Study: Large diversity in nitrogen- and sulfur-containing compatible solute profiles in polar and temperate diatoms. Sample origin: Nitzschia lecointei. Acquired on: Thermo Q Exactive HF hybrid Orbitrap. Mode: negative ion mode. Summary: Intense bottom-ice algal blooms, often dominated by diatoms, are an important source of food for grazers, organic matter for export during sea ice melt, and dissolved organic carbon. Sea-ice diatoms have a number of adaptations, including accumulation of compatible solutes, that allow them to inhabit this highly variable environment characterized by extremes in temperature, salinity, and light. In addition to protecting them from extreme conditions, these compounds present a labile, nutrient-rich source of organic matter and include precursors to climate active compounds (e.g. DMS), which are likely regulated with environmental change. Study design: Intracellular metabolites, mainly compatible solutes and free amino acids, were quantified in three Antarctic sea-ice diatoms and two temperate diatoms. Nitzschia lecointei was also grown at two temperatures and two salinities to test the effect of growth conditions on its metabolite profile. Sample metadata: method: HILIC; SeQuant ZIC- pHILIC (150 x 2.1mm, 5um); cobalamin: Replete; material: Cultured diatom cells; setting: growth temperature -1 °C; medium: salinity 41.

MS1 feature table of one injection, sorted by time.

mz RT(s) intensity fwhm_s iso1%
185.041 676 2.0e5 17 -
101.071 676 1.7e5 9 -
101.060 676 1.6e5 72 -
60.973 676 1.4e5 6 -
291.132 676 1.4e5 11 -
143.107 677 1.5e5 37 -
155.001 677 1.0e5 12 -
61.027 678 3.0e5 16 -
61.005 678 2.4e5 11 -
201.019 678 2.1e5 15 -
61.017 680 6.1e5 6 -
335.083 680 1.1e5 7 -
225.034 682 1.8e5 14 -
110.024 682 8.6e4 4 -
215.067 683 2.1e5 9 -
75.994 683 1.2e5 7 -
85.028 684 2.0e5 16 -
214.081 684 2.7e5 61 -
132.983 684 1.5e5 10 -
60.980 686 2.5e5 21 -
402.165 686 2.4e5 9 -
121.040 686 1.9e5 7 -
141.001 686 1.6e5 56 -
80.964 687 6.6e5 83 -
68.013 687 6.1e5 4 -
82.029 687 5.7e5 4 -
123.055 687 5.0e5 4 -
136.051 687 4.4e5 4 -
82.040 687 4.2e5 12 -
95.024 687 3.4e5 4 -
111.055 687 3.2e5 4 -
210.059 687 2.7e5 21 -
93.033 687 2.5e5 50 -
111.019 687 1.7e5 4 -
90.009 687 1.4e5 6 -
134.071 687 1.2e5 6 -
173.083 687 9.2e4 5 -
61.027 688 3.4e5 13 -
61.010 688 1.6e5 5 -
487.179 689 1.9e5 11 -
